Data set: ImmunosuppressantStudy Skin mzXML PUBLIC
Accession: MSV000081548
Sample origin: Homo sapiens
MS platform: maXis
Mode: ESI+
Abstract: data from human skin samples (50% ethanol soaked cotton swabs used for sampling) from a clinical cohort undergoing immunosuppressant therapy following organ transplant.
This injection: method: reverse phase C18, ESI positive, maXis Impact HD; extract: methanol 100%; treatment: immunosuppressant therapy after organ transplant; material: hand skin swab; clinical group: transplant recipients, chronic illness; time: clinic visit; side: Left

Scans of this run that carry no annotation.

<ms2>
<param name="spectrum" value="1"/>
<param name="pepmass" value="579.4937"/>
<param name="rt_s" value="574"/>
<mass>579.4956 577.4457 576.3999 548.4200 493.3846 421.2895 397.2679 324.1504 285.2726 283.2667 274.1707 270.2535 269.2512 256.2391 255.2320 253.2197 243.2284 241.2174 228.2050 227.2026 218.1263 201.1646 195.1257 193.0975 157.0789 104.1096 95.0880 81.0711</mass>
<RelativeIntensity>100 5 2 2 2 2 2 2 2 2 2 4 3 2 9 3 2 10 3 12 2 3 2 2 3 2 2 2</RelativeIntensity>
</ms2>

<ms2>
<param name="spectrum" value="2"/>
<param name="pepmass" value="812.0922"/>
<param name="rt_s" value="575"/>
<mass>809.6533 809.5916 561.4011 503.3086 485.3481 429.2816 427.3047 371.2382 369.2609 347.2789 313.2003 311.2213 289.2364 284.2665 283.2646 269.2480 255.2325 233.1734 231.1955 228.2036 227.2020 199.1706 185.1333 175.1331 174.1562 173.1538 117.0900 115.1118</mass>
<RelativeIntensity>10 10 9 11 14 24 19 15 14 13 13 12 17 10 20 12 10 25 56 13 13 9 12 19 19 100 35 34</RelativeIntensity>
</ms2>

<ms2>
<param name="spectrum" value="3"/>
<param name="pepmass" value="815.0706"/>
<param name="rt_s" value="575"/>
<mass>815.0720 813.0774 812.6097 811.6470 677.4789 487.3246 485.3475 445.3109 429.2832 427.3070 387.2725 371.2400 369.2572 313.1962 311.2202 307.2629 283.2668 255.1599 243.1795 233.1766 232.1991 231.1961 214.1528 199.1695 173.1543 117.0906 115.1110</mass>
<RelativeIntensity>100 2 3 2 2 2 2 1 5 2 3 4 1 1 3 2 2 3 2 2 2 4 2 2 12 3 4</RelativeIntensity>
</ms2>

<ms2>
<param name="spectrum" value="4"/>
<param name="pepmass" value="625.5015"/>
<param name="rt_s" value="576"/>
<mass>625.5018 623.9563 623.5168 623.4728 623.0299 622.5141 622.0286 621.9606 558.0327 540.0001 478.9930 478.0010 456.9854 393.9606 371.2458 345.1964 339.2997 321.3334 315.1535 289.9420 283.2647 255.2305 253.1088 245.9386 173.1599 169.9568 151.1483 133.0861</mass>
<RelativeIntensity>100 7 29 24 28 7 47 8 6 10 8 7 6 6 6 6 6 12 6 6 7 9 6 6 6 6 11 10</RelativeIntensity>
</ms2>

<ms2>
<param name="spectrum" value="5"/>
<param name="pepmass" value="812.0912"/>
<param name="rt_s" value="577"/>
<mass>543.3820 487.3250 445.3141 430.2917 429.2812 427.3012 371.2393 369.2643 347.2767 311.2192 289.2384 284.2665 283.2624 272.1971 243.1749 233.1759 231.1949 228.2054 227.2016 214.1568 185.1341 175.1320 174.1569 173.1539 171.1383 159.1379 117.0915 115.1115</mass>
<RelativeIntensity>8 9 8 8 16 9 21 8 7 8 12 15 26 7 7 19 49 9 33 16 13 16 15 100 10 7 19 31</RelativeIntensity>
</ms2>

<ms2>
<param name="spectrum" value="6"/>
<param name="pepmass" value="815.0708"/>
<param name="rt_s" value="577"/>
<mass>815.0706 813.4441 813.1047 812.5907 812.0803 543.3860 503.3508 487.3257 485.3462 445.3098 429.2834 427.3023 372.2410 371.2412 369.2602 289.2354 243.1749 233.1747 232.2008 231.1971 214.1557 185.1362 175.1331 174.1567 173.1544 117.0909 115.1117</mass>
<RelativeIntensity>100 1 1 1 1 1 1 1 1 1 2 1 1 3 1 2 2 1 1 4 2 2 1 1 8 1 3</RelativeIntensity>
</ms2>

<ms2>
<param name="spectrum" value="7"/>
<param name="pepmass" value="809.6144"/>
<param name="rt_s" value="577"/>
<mass>601.4208 543.3884 487.3239 445.3124 429.2825 427.3032 371.2401 369.2602 349.2583 347.2791 289.2348 284.2661 283.2636 255.2317 243.1796 233.1752 232.1996 231.1953 228.2035 227.2008 214.1542 185.1357 175.1340 174.1554 173.1536 171.1381 117.0921 115.1117</mass>
<RelativeIntensity>8 7 10 6 14 6 11 10 6 12 13 18 97 17 6 20 8 38 18 91 9 17 22 8 100 7 26 31</RelativeIntensity>
</ms2>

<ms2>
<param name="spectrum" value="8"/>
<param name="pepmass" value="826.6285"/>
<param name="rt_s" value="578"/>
<mass>824.6746 824.0682 823.6538 823.5636 823.0465 822.5616 802.5667 759.5799 633.4789 571.3503 539.3730 513.3173 387.2462 370.1033 309.2795 297.2847 291.2326 283.2642 269.2464 256.2394 255.2333 241.2141 189.0922 175.1335 155.0638 149.0977 115.1170 97.0623</mass>
<RelativeIntensity>13 10 9 18 10 9 12 8 8 12 8 8 10 8 11 12 16 35 14 12 100 11 11 9 8 11 8 7</RelativeIntensity>
</ms2>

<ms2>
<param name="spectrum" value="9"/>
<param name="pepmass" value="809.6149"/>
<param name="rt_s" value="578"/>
<mass>795.5432 601.4311 545.3710 503.3553 487.3235 429.2810 427.3041 387.2723 371.2421 369.2595 347.2796 311.2209 289.2379 284.2666 283.2640 243.1767 233.1748 231.1958 228.2062 227.2008 214.1557 185.1362 175.1335 174.1580 173.1540 157.1227 117.0921 115.1119</mass>
<RelativeIntensity>5 6 5 5 8 12 9 5 15 13 6 8 12 8 41 9 17 38 7 42 7 7 10 7 100 8 23 34</RelativeIntensity>
</ms2>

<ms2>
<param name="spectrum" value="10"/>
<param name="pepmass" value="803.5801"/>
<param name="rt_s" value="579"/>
<mass>803.5792 801.5855 800.6019 751.4713 717.5223 545.3535 525.3481 505.3487 487.3192 486.3474 463.3698 447.2916 429.2861 387.2719 371.2417 369.2608 311.2168 301.2207 289.2383 281.2502 233.1751 231.1951 175.1362 173.1536 117.0922 116.1184 115.1122 99.0792</mass>
<RelativeIntensity>50 55 12 9 16 11 10 14 10 11 11 10 19 10 23 23 25 10 20 13 16 28 16 100 16 11 40 10</RelativeIntensity>
</ms2>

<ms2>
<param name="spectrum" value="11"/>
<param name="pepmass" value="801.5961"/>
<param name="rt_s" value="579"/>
<mass>799.5995 798.6108 797.6168 795.5345 660.4594 659.4848 545.3657 543.3819 515.3652 487.3199 485.3459 445.3135 429.2842 427.3007 371.2406 369.2593 313.2054 311.2189 289.2340 233.1754 231.1961 175.1335 174.1587 173.1539 117.0920 115.1119 115.0770 99.0802</mass>
<RelativeIntensity>41 37 17 11 11 12 10 11 11 15 11 12 12 10 25 24 12 15 19 13 32 18 10 100 32 70 18 11</RelativeIntensity>
</ms2>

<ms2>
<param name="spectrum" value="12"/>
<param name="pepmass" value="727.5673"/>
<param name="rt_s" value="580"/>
<mass>727.5673 726.0264 725.5518 724.8274 724.6099 705.5245 561.4460 471.3139 445.3085 431.2712 417.2374 401.2249 312.2953 310.2806 309.2798 291.2194 285.2680 284.2668 283.2995 283.2632 269.2502 257.2372 256.2362 255.2332 228.2095 227.2022 207.1215 177.1128</mass>
<RelativeIntensity>100 2 10 2 1 2 4 2 2 2 2 2 2 2 4 2 3 3 2 8 2 1 4 5 1 2 2 2</RelativeIntensity>
</ms2>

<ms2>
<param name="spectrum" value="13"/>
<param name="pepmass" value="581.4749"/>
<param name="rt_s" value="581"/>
<mass>581.4748 579.6630 578.8835 578.6603 578.4607 576.2369 563.4163 527.4649 509.3560 445.2454 380.2745 376.0186 327.1911 311.2975 309.2825 295.2351 283.2633 255.2299 253.2207 253.1339 235.1671 199.1711 180.1444 153.0959 135.1145 133.1028 111.1098 80.9474</mass>
<RelativeIntensity>100 5 6 5 7 5 5 5 5 5 5 5 5 6 8 6 5 13 8 5 5 12 5 6 5 6 7 6</RelativeIntensity>
</ms2>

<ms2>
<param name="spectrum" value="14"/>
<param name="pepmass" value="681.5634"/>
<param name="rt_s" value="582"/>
<mass>681.5604 679.5483 679.4553 678.5320 564.3749 554.3700 525.3493 505.3321 496.3274 399.2153 389.2500 313.2003 310.2836 309.2776 297.2774 295.2619 284.2653 283.2643 269.2484 256.2357 255.2321 241.2169 233.1768 228.2008 227.2006 177.1150 135.1207 133.0843</mass>
<RelativeIntensity>100 15 6 10 6 6 9 7 8 6 10 10 8 30 7 9 20 38 9 26 90 6 8 8 37 7 6 6</RelativeIntensity>
</ms2>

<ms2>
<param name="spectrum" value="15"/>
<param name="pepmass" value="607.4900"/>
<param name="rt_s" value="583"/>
<mass>607.4902 605.5092 573.3976 547.4754 530.3458 408.2862 398.1891 349.2323 349.1717 348.2242 309.2779 301.2364 297.0996 293.1529 284.2640 283.2614 281.2471 281.2157 268.9299 255.2295 253.2161 251.1734 227.2057 225.1166 211.0993 199.1700 185.1351 145.1230</mass>
<RelativeIntensity>100 24 1 1 1 1 1 1 1 1 2 1 1 2 1 2 3 1 1 3 2 1 2 1 1 3 1 1</RelativeIntensity>
</ms2>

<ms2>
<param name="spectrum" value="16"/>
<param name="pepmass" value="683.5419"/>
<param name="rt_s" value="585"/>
<mass>683.5423 681.5417 681.2098 680.9652 680.7111 632.4925 583.3782 545.3596 447.2926 438.2833 431.2755 389.2460 385.2400 309.2765 297.2759 297.2443 284.2659 283.2617 269.2491 255.1569 233.1741 228.2010 203.1281 186.1242 175.1330 123.1185 117.0914 99.0797</mass>
<RelativeIntensity>100 11 4 4 8 3 2 3 3 4 6 3 3 6 3 3 5 11 2 3 4 3 3 3 3 3 6 3</RelativeIntensity>
</ms2>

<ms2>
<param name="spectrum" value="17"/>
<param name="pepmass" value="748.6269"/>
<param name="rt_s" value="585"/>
<mass>748.6260 746.5583 745.5560 311.2928 309.2784 308.2636 307.2614 295.2641 283.2532 282.2514 281.2469 267.2333 254.2178 253.2160 227.2017 220.2136 219.2110 213.1814 191.1793 177.1130 163.1107 149.1313 136.1218 133.0860 123.1166 117.0919 101.0694 99.0449</mass>
<RelativeIntensity>10 15 10 7 13 4 5 5 5 22 100 9 6 28 12 6 8 5 6 4 3 4 4 4 3 4 6 5</RelativeIntensity>
</ms2>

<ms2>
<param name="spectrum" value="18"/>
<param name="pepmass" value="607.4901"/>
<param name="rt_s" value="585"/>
<mass>607.4913 605.5092 605.3861 604.4231 565.3699 540.4412 525.8652 433.3508 386.3129 332.2383 309.2909 307.1595 284.2627 283.2634 281.2491 270.2540 256.2357 254.2249 253.2160 253.1839 227.2043 217.1184 210.1070 203.1228 183.0965 134.0914 107.0837 97.0524</mass>
<RelativeIntensity>97 100 6 8 5 5 7 8 5 6 5 6 7 8 12 7 7 5 18 5 10 5 6 5 5 5 6 5</RelativeIntensity>
</ms2>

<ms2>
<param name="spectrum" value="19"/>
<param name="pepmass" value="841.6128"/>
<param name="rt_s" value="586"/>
<mass>841.6057 839.6276 838.6240 837.6491 737.5037 659.4737 487.3278 429.2812 427.2974 409.2725 387.2780 369.2634 347.2844 301.2190 289.2366 283.2661 270.2520 269.2476 233.1747 231.1967 185.1326 175.1303 173.1539 151.1115 117.0897 115.1127 101.0950 87.0472</mass>
<RelativeIntensity>22 16 11 11 11 8 13 9 15 8 9 10 15 9 11 17 8 13 24 40 9 17 100 9 21 21 9 11</RelativeIntensity>
</ms2>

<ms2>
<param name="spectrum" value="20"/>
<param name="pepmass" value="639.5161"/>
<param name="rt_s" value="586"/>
<mass>639.5167 637.6240 637.5349 636.5281 379.2383 357.3723 343.2320 335.3429 333.3283 329.2129 327.1990 311.2932 310.2808 310.2091 309.2788 308.2910 307.2637 284.2686 283.2644 281.2476 269.2514 256.2348 255.2316 253.2188 241.2186 228.2016 128.1067 100.8818</mass>
<RelativeIntensity>100 1 15 2 1 1 1 1 1 1 1 3 2 1 7 1 1 3 15 3 1 4 6 3 1 2 1 1</RelativeIntensity>
</ms2>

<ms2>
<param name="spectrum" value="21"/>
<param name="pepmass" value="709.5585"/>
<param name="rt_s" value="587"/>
<mass>709.5583 707.5779 707.4742 707.2951 706.8161 706.6274 706.5144 706.1563 705.8480 639.4803 623.4402 583.3926 562.4417 561.4487 453.3156 431.2741 401.2211 395.3838 385.2014 361.2337 352.1960 311.2927 310.2833 309.2797 283.2587 281.2492 246.2302 223.1339</mass>
<RelativeIntensity>100 45 3 2 3 4 2 2 2 2 2 2 2 4 2 3 2 2 2 2 2 6 7 15 2 2 2 2</RelativeIntensity>
</ms2>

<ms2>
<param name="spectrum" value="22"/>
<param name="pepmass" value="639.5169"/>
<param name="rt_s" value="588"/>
<mass>639.5175 637.5388 411.3095 343.2243 311.2893 310.2831 309.2794 307.2773 284.2656 283.2642 282.2485 281.2510 257.2382 256.2362 255.2330 254.2225 253.2209</mass>
<RelativeIntensity>100 7 1 1 1 1 6 1 1 6 1 1 1 3 4 1 1</RelativeIntensity>
</ms2>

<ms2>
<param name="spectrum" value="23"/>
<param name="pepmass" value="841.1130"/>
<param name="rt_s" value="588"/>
<mass>838.6317 601.4343 543.3787 487.3243 485.3366 445.3122 429.2811 387.2688 371.2401 369.2603 313.2011 291.2146 289.2372 283.2668 272.1955 249.2043 233.1741 232.1973 231.1959 214.1558 185.1355 175.1340 174.1589 173.1548 157.1238 117.0912 115.1118 101.0960</mass>
<RelativeIntensity>9 14 10 17 8 12 19 10 16 11 10 11 20 9 11 10 31 15 36 19 11 13 14 100 10 25 42 13</RelativeIntensity>
</ms2>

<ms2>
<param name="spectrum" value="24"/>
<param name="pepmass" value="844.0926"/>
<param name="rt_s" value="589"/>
<mass>844.0927 841.6658 841.6166 841.1068 840.8943 795.5462 735.5344 561.4006 487.3159 485.3424 429.2857 387.2739 371.2411 369.2626 309.2810 289.2390 255.1591 232.1943 231.1953 214.1546 185.1341 177.1184 175.1359 174.1586 173.1540 117.0913 116.1170 115.1122</mass>
<RelativeIntensity>100 5 6 2 2 1 1 1 2 1 3 2 4 2 1 1 1 1 5 3 2 1 1 3 13 4 1 3</RelativeIntensity>
</ms2>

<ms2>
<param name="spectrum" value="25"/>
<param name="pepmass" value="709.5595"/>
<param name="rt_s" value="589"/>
<mass>709.5591 707.5775 706.8105 706.6074 706.5650 706.5007 705.8024 686.7900 639.4989 587.4550 563.3826 429.3075 425.2675 401.2311 400.2175 399.2205 361.2407 343.2214 311.2956 310.2815 309.2798 283.2571 282.2522 281.2460 238.2215 209.1195 167.1061 149.0964</mass>
<RelativeIntensity>100 18 1 1 1 1 1 1 1 1 1 1 1 3 1 1 1 1 2 1 4 2 3 3 1 1 1 1</RelativeIntensity>
</ms2>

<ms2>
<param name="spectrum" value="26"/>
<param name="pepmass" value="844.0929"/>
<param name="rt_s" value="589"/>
<mass>844.0926 842.1147 841.6266 545.3676 543.3845 488.3208 487.3188 445.3150 429.2810 427.3024 387.2724 371.2444 369.2612 311.2209 309.2798 289.2393 272.6977 272.1952 243.1754 233.1766 232.2005 231.1953 214.1566 185.1343 174.1567 173.1544 117.0923 115.1120</mass>
<RelativeIntensity>100 2 3 2 2 1 1 2 2 2 1 3 2 2 2 2 1 1 2 2 2 3 2 2 2 15 2 4</RelativeIntensity>
</ms2>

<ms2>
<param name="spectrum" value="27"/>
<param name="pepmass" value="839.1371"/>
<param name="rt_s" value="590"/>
<mass>795.5416 543.3822 503.3544 487.3230 429.2823 427.3056 387.2708 371.2394 369.2628 347.2776 312.2215 311.2893 311.2255 309.2793 291.2195 289.2380 255.2334 249.2067 233.1757 232.1983 231.1966 214.1551 175.1344 174.1574 173.1543 159.1393 117.0911 115.1130</mass>
<RelativeIntensity>6 7 7 7 13 11 13 16 6 14 6 6 13 6 6 8 13 6 17 8 40 10 15 17 100 6 24 30</RelativeIntensity>
</ms2>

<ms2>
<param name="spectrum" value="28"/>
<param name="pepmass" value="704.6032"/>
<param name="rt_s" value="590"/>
<mass>704.5960 702.5341 701.5334 587.4757 391.2466 377.2307 362.2369 361.2381 311.2925 310.2851 309.2802 307.2645 295.2631 283.2585 282.2517 281.2480 267.2330 254.2173 253.2167 237.2231 233.1761 227.2008 219.2117 213.1879 185.1548 177.1140 115.0766 87.0444</mass>
<RelativeIntensity>4 8 12 4 13 4 4 4 4 4 20 5 6 7 17 100 7 7 25 3 4 8 11 3 3 4 4 4</RelativeIntensity>
</ms2>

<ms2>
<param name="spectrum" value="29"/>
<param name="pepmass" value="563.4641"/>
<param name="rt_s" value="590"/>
<mass>563.4647 561.4905 561.4019 561.3235 544.4958 517.3926 516.3088 495.3285 491.2329 441.2210 407.2933 401.2193 387.2697 379.2116 371.2497 347.2847 327.3372 311.2354 310.3060 286.2408 282.2748 279.1493 219.1364 207.0988 201.1609 196.9968 119.0854 93.8809</mass>
<RelativeIntensity>100 2 4 7 2 2 2 2 2 2 2 2 2 2 3 2 2 2 2 2 4 2 2 2 2 2 2 1</RelativeIntensity>
</ms2>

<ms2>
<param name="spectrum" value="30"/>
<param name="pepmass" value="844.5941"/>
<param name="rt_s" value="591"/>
<mass>844.5939 842.6637 842.6035 842.1181 543.3834 488.3295 487.3289 486.3508 445.3104 430.2853 429.2837 387.2732 371.2384 369.2628 313.1975 311.2180 289.2373 255.1584 243.1764 233.1744 232.1953 231.1954 214.1549 185.1326 174.1587 173.1542 117.0926 115.1120</mass>
<RelativeIntensity>100 2 2 3 2 2 2 2 2 2 2 3 4 2 2 3 2 2 3 2 2 6 3 3 4 13 3 6</RelativeIntensity>
</ms2>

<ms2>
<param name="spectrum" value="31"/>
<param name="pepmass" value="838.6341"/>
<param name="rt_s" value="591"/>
<mass>838.6429 621.4168 545.3636 543.3841 487.3242 445.3132 429.2808 387.2707 371.2381 369.2631 347.2803 313.1989 311.2950 311.2168 289.2385 283.2628 269.2469 255.2321 233.1756 231.1967 214.1552 185.1355 175.1349 174.1587 173.1537 117.0912 115.1114 115.0755</mass>
<RelativeIntensity>6 6 7 8 13 7 14 6 14 13 10 7 12 8 10 6 8 8 14 28 6 8 12 11 100 17 38 7</RelativeIntensity>
</ms2>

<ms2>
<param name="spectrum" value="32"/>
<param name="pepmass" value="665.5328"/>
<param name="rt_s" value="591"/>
<mass>665.5331 663.5549 662.5585 662.5109 389.2474 355.2714 311.2931 310.2835 309.2790 309.2261 309.1536 295.2683 284.2693 283.2646 282.2512 281.2489 254.2223 253.2144 227.2041 135.1211 133.0838 111.0760 110.1025 109.1036 101.0600 87.0420 84.0531 83.0864</mass>
<RelativeIntensity>100 14 2 2 2 1 6 6 34 2 2 2 8 32 3 11 2 1 2 2 1 1 1 1 1 1 1 1</RelativeIntensity>
</ms2>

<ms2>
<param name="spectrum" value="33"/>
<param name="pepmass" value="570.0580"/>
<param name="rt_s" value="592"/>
<mass>570.0580 563.3771 551.3762 543.3918 485.3423 428.3048 371.2374 369.2680 255.2360 231.1980 173.1546 137.0600 117.0902</mass>
<RelativeIntensity>100 6 5 6 6 5 5 4 8 6 6 5 5</RelativeIntensity>
</ms2>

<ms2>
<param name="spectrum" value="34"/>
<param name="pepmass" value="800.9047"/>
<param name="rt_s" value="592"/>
<mass>799.0678 798.6522 798.6063 797.6486 797.5984 601.4197 559.4003 545.3621 503.3603 485.3463 431.2899 371.2422 370.2602 369.2623 347.2786 341.2272 311.2276 309.2804 289.2400 233.1720 231.1964 214.1538 185.1342 175.1348 173.1538 117.0899 115.1114</mass>
<RelativeIntensity>14 29 17 32 28 13 13 15 23 18 14 20 18 14 21 16 24 53 15 14 32 16 23 17 100 38 24</RelativeIntensity>
</ms2>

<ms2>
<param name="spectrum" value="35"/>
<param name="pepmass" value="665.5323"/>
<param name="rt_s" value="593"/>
<mass>665.5330 663.5514 662.5323 385.2434 371.2436 368.9606 311.2953 310.2839 309.2794 307.2560 284.2668 283.2631 282.2526 281.2471 220.2167 155.1035 111.1216 109.1002</mass>
<RelativeIntensity>100 9 1 1 1 1 2 5 25 1 5 26 3 8 1 1 1 1</RelativeIntensity>
</ms2>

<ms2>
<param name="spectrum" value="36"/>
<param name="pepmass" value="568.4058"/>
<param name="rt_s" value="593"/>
<mass>566.4866 565.4758 563.3760 515.3517 505.3309 485.3352 429.2808 389.2484 321.2136 312.2366 311.2349 311.2096 190.0216 173.1539</mass>
<RelativeIntensity>64 78 33 37 53 35 36 35 36 38 100 41 33 72</RelativeIntensity>
</ms2>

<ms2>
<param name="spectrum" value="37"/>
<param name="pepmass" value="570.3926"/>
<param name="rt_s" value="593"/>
<mass>570.3917 545.3679 439.2822 429.2838 372.2419 371.2406 370.7472 369.2583 317.8887 309.2792 255.2342 240.2024 175.1452 173.1532 123.0436 117.0919 115.1093</mass>
<RelativeIntensity>100 6 5 5 5 5 5 5 5 13 6 5 5 12 5 9 9</RelativeIntensity>
</ms2>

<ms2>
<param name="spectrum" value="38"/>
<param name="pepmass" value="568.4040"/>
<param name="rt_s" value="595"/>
<mass>566.4708 565.5219 565.4719 563.3597 496.3304 487.3258 447.2893 430.2880 427.3051 371.2390 369.2646 311.2340 282.2843 226.9508 189.1496 173.1557 85.0658</mass>
<RelativeIntensity>100 68 58 49 46 48 43 46 59 71 36 75 41 38 45 57 42</RelativeIntensity>
</ms2>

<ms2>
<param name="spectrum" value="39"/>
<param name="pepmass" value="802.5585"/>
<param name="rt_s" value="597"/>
<mass>802.5591 801.0370 800.5753 800.2112 799.6221 799.5413 783.2225 782.8835 762.7320 759.6216 733.6287 726.4991 705.4412 581.3943 503.3498 487.3255 472.3156 427.3050 416.9256 399.2748 309.2795 281.2468 247.0166 226.9541 202.0827 195.9778 173.1536 133.0838</mass>
<RelativeIntensity>100 7 13 8 8 14 17 6 7 7 6 8 7 7 9 7 6 7 6 6 11 13 8 21 6 7 13 6</RelativeIntensity>
</ms2>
